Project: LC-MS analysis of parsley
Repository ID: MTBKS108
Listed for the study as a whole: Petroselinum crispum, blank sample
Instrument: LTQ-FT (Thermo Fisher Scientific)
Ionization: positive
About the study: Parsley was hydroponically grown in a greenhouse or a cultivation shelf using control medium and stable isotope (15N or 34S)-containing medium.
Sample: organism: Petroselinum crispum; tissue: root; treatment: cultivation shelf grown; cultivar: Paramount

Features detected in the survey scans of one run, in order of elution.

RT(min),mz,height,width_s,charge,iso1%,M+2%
53.73,183.0861,4.7e4,66,-,-,-
53.73,552.8725,4.0e4,21,-,-,-
53.73,579.2565,3.7e4,16,-,-,-
53.76,439.3568,1.2e5,16,1,32,-
53.76,795.4525,5.1e4,16,1,40,-
53.76,974.5324,4.9e4,14,1,61,-
53.76,614.2986,4.1e4,11,-,-,-
53.76,183.0855,3.9e4,35,-,-,-
53.76,958.0071,3.3e4,11,1,31,-
53.76,1138.5368,2.9e4,11,2,76,-
53.80,1038.5328,1.1e5,11,2,91,-
53.80,607.7556,9.2e4,13,2,57,-
53.80,633.3995,3.9e4,16,1,49,-
53.80,483.1341,3.5e4,16,-,-,-
53.80,552.8507,2.8e4,18,-,-,-
53.88,691.0695,3.4e4,11,-,-,-
53.88,614.2757,3.3e4,13,-,-,-
53.88,552.8598,3.2e4,17,-,-,-
53.88,859.2808,3.0e4,17,1,60,-
53.98,547.3120,3.3e4,15,1,32,-
53.98,709.3638,3.2e4,13,1,38,-
54.09,745.2329,1.1e5,15,1,39,9
54.09,691.0794,2.9e4,15,-,-,-
54.19,803.2539,3.3e4,15,1,50,21
54.23,665.1706,3.8e4,15,1,31,-
54.30,651.2853,5.9e4,17,1,32,-
54.37,678.3163,4.0e4,12,1,40,-
54.40,691.0775,3.3e4,10,-,-,-
54.44,845.2645,6.7e4,17,1,46,15
54.47,414.2384,1.2e5,12,1,22,-
54.47,183.0861,3.7e4,35,-,-,-
54.51,614.3183,3.5e4,10,-,-,-
54.54,742.2842,1.2e5,15,1,38,7
54.58,614.2827,4.1e4,6,-,-,-
54.58,552.8540,3.7e4,15,-,-,-
54.58,691.0653,3.3e4,10,-,-,-
54.61,774.3109,8.6e4,12,1,33,10
54.71,582.2477,3.7e4,14,1,44,-
54.71,691.0947,3.2e4,20,-,-,-
54.75,414.1214,3.5e4,33,1,19,-
